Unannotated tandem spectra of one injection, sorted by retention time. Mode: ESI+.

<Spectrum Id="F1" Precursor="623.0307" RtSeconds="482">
<mz_values>540.0048 623.0314 477.9844 558.0136 393.9633 475.9908 415.9655 455.9821 413.9717 620.7063 541.0052 331.9455 351.9496 457.9803</mz_values>
<intensity_values>100.00 95.83 36.10 27.25 20.84 19.27 12.13 11.47 9.74 9.71 8.58 8.28 5.82 5.17</intensity_values>
</Spectrum>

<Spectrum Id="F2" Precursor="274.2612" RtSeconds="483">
<mz_values>274.2625 256.2488 257.2565 254.2338 230.1263 212.2250 105.0414</mz_values>
<intensity_values>100.00 18.80 11.04 8.69 6.56 6.27 5.48</intensity_values>
</Spectrum>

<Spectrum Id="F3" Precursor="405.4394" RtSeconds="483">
<mz_values>97.0725 83.0543 111.0898 69.0366 85.0714 71.0533 125.1067 98.0748 112.0934 95.0552 84.0582 70.0408 403.2771 403.3595</mz_values>
<intensity_values>100.00 66.94 59.62 34.79 15.27 14.60 12.40 9.74 8.15 7.65 4.35 4.25 2.76 2.63</intensity_values>
</Spectrum>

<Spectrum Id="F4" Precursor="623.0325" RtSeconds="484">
<mz_values>623.0311 540.0032 477.9858 393.9625 558.0131 455.9826 475.9876 415.9667 620.7025 413.9712 331.9426 541.0093 351.9493 457.9751</mz_values>
<intensity_values>100.00 97.71 47.22 30.48 28.14 18.72 18.16 16.95 15.55 14.01 13.79 10.82 9.66 5.11</intensity_values>
</Spectrum>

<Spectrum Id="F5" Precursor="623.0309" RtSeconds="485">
<mz_values>623.0307 540.0031 477.9854 558.0154 475.9900 455.9834 393.9641 415.9671 620.7093 331.9428 413.9701 351.9492 541.0054 333.9376</mz_values>
<intensity_values>100.00 97.13 35.11 29.33 24.28 19.84 19.80 16.75 13.05 12.22 11.59 9.02 7.87 6.45</intensity_values>
</Spectrum>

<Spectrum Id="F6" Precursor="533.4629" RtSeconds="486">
<mz_values>533.4625 531.4360 531.4771 208.1910 123.0920 458.3944 531.3889 264.2553 471.4111 531.3309 530.4581 459.3933 473.4301 514.4227</mz_values>
<intensity_values>100.00 14.25 13.31 4.50 3.70 3.70 3.68 3.29 3.29 3.07 2.51 2.18 2.03 1.81</intensity_values>
</Spectrum>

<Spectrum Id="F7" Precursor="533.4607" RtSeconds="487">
<mz_values>533.4642 531.3831 531.4347 531.4777 458.3975 251.1134 531.2684 264.2570 530.4318 516.4645</mz_values>
<intensity_values>100.00 14.61 13.48 12.35 6.85 4.06 4.01 3.27 3.01 2.92</intensity_values>
</Spectrum>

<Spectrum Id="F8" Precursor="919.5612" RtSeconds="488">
<mz_values>917.5472 919.5571 534.2249 620.2619 589.2431 621.2656 593.2767 899.5370 900.5370 901.5552 535.2265 506.2285 591.2604 529.2194</mz_values>
<intensity_values>100.00 69.28 60.60 50.54 41.85 37.68 33.24 31.94 31.72 23.69 21.03 20.67 19.81 18.09</intensity_values>
</Spectrum>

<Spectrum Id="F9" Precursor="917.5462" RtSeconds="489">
<mz_values>917.5479 534.2225 620.2675 589.2424 900.5364 590.2483 621.2622 902.5572 899.5398 593.2718 622.2740 535.2325 533.2153 529.2197</mz_values>
<intensity_values>100.00 45.65 38.01 34.01 30.57 24.41 20.74 18.38 18.03 17.86 17.35 17.24 16.60 15.69</intensity_values>
</Spectrum>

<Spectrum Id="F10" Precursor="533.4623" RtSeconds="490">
<mz_values>533.4614 531.4811 531.4355 531.3433 530.4499 123.0913 208.1921 235.1217 512.4530</mz_values>
<intensity_values>100.00 6.71 6.45 6.38 3.61 2.97 1.93 1.78 1.52</intensity_values>
</Spectrum>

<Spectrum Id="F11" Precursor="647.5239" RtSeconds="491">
<mz_values>647.5224 645.4818 645.5449 250.1662 193.1026 644.5101 109.0741 237.0942 95.0566 165.1069 501.4129 222.1707 232.1508 203.1584</mz_values>
<intensity_values>100.00 14.89 10.01 5.77 4.68 4.29 3.95 2.89 2.02 1.87 1.75 1.73 1.68 1.65</intensity_values>
</Spectrum>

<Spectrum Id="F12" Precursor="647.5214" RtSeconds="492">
<mz_values>647.5225 645.4512 645.5334 193.1024 644.5061 250.1649 147.0951 151.0899 489.4240 206.1399 585.5223 251.1508</mz_values>
<intensity_values>100.00 26.42 14.36 6.92 5.23 4.16 2.37 1.98 1.95 1.82 1.82 1.77</intensity_values>
</Spectrum>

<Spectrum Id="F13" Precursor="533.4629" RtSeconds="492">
<mz_values>533.4630 531.4740 531.3664 458.3959 530.4250 121.0761 208.1923 489.4041 233.1007 263.2290 181.0670</mz_values>
<intensity_values>100.00 12.78 7.43 5.27 4.07 3.25 3.25 2.88 2.73 2.54 2.47</intensity_values>
</Spectrum>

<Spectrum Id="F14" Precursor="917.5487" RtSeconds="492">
<mz_values>917.5458 589.2435 534.2222 620.2634 590.2459 529.2130 591.2578 900.5402 899.5436 676.2876 621.2616 605.2332 902.5464 607.2510</mz_values>
<intensity_values>100.00 86.23 51.03 39.45 34.77 28.22 20.37 19.73 18.65 17.71 17.57 17.21 15.55 15.41</intensity_values>
</Spectrum>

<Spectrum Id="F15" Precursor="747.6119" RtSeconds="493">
<mz_values>747.6109 745.5953 744.5725 701.6024 139.0534 95.0573 335.1795 743.5589 147.0977 702.6030 745.4082 191.0891</mz_values>
<intensity_values>100.00 29.74 6.29 3.56 2.52 1.85 1.68 1.66 1.59 1.44 1.44 1.42</intensity_values>
</Spectrum>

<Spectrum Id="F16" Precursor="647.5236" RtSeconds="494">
<mz_values>647.5233 645.4474 645.5368 644.5238 193.0986 644.4801 268.1782 237.0919 250.1637 645.3298 195.0783 644.6811 223.1518 381.1953</mz_values>
<intensity_values>100.00 14.34 6.69 3.83 3.46 3.16 2.58 2.40 2.20 1.85 1.39 1.16 1.14 1.12</intensity_values>
</Spectrum>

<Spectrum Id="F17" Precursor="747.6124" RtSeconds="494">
<mz_values>747.6134 745.5965 744.5722 701.6093 433.3043 335.2030 702.6169 685.4271 745.4361 158.0817 363.2796 237.0950 527.4081</mz_values>
<intensity_values>100.00 33.67 3.97 3.69 2.04 1.84 1.53 1.35 1.35 1.26 1.23 1.16 1.11</intensity_values>
</Spectrum>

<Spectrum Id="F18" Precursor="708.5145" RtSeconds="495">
<mz_values>551.3270 607.3912 495.2635 663.4547 608.3928 552.3301 664.4570 496.2664 439.1972 705.6046 609.3972 665.4631 706.6041 553.3311</mz_values>
<intensity_values>100.00 85.99 81.25 68.12 36.55 35.79 32.13 24.07 18.25 16.10 10.06 9.05 8.39 5.59</intensity_values>
</Spectrum>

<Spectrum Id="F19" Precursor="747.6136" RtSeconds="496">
<mz_values>747.6141 745.5956 83.0287 685.4258 686.4495 551.3232 87.0247 607.3890 663.4563 495.2585 744.5696 433.3013 84.0334 577.3744</mz_values>
<intensity_values>100.00 14.29 5.22 3.42 2.76 2.40 2.05 1.98 1.54 1.48 1.48 1.44 1.06 1.06</intensity_values>
</Spectrum>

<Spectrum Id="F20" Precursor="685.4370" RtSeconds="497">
<mz_values>685.4368</mz_values>
<intensity_values>100.00</intensity_values>
</Spectrum>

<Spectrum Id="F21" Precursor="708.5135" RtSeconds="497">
<mz_values>551.3262 607.3903 495.2624 663.4553 608.3946 552.3306 664.4572 496.2675 439.1990 609.3951 665.4609 705.6016 497.2697 553.3337</mz_values>
<intensity_values>100.00 97.75 80.91 71.58 44.07 39.89 35.89 27.37 15.69 8.17 7.21 6.87 6.26 5.96</intensity_values>
</Spectrum>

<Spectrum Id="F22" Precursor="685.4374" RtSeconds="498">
<mz_values>685.4371</mz_values>
<intensity_values>100.00</intensity_values>
</Spectrum>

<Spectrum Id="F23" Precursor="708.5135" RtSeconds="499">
<mz_values>551.3270 607.3912 495.2629 663.4543 608.3940 552.3307 664.4579 496.2657 439.1989 609.3987 665.4606 553.3340 705.6008 497.2726</mz_values>
<intensity_values>100.00 96.19 86.38 76.17 48.54 39.38 37.26 28.44 15.69 8.31 7.28 6.63 5.93 4.70</intensity_values>
</Spectrum>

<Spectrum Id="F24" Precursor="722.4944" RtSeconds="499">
<mz_values>685.4370 686.4404 551.3265 495.2632 607.3899 663.4543 552.3309 608.3933 496.2673 664.4587 439.1973</mz_values>
<intensity_values>100.00 29.32 15.64 14.18 12.84 7.89 5.97 5.76 4.82 3.41 2.48</intensity_values>
</Spectrum>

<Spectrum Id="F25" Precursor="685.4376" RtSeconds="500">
<mz_values>685.4374</mz_values>
<intensity_values>100.00</intensity_values>
</Spectrum>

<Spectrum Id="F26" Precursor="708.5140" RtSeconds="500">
<mz_values>551.3271 607.3916 495.2643 663.4556 552.3309 608.3942 664.4588 496.2671 439.1992 609.3986 553.3350 665.4600 497.2673 440.2020</mz_values>
<intensity_values>100.00 90.19 87.74 64.84 39.21 38.04 35.67 28.25 14.01 8.71 8.22 6.32 4.77 4.76</intensity_values>
</Spectrum>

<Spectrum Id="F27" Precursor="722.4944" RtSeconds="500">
<mz_values>685.4377 686.4416 551.3275 495.2635 607.3918 663.4542 552.3306 608.3937 496.2676 664.4583 439.1991</mz_values>
<intensity_values>100.00 31.54 16.26 15.37 14.78 9.40 6.76 6.37 5.43 4.39 3.09</intensity_values>
</Spectrum>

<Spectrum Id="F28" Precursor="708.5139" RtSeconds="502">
<mz_values>551.3274 607.3906 495.2627 663.4535 608.3936 552.3303 664.4573 496.2657 439.1995 609.3975 665.4600 553.3298 497.2699 440.2029</mz_values>
<intensity_values>100.00 94.53 88.38 68.41 43.95 37.11 36.74 28.59 15.54 8.16 7.31 5.73 4.83 4.50</intensity_values>
</Spectrum>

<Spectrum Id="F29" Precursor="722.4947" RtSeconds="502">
<mz_values>685.4372 686.4404 551.3270 495.2628 607.3911 663.4542 552.3299 608.3942 496.2665 664.4593 439.1979</mz_values>
<intensity_values>100.00 30.22 17.15 16.43 15.11 9.67 6.98 6.83 4.93 4.84 3.02</intensity_values>
</Spectrum>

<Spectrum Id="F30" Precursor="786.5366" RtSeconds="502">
<mz_values>124.0615 551.3281 607.3911 663.4550 495.2630 608.3935 664.4586 125.0615 552.3311 496.2659 122.0699 439.2010 665.4603 123.0676</mz_values>
<intensity_values>100.00 33.13 31.57 23.30 21.42 14.15 11.38 10.80 10.19 7.07 3.96 3.76 3.18 2.85</intensity_values>
</Spectrum>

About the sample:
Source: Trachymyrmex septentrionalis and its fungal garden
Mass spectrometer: impact HD
Material: fungus garden
Chamber: bottom
Extract: dichloromethane:methanol 2:1
Latitude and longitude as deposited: 39.71 N, 74.66 W
Project: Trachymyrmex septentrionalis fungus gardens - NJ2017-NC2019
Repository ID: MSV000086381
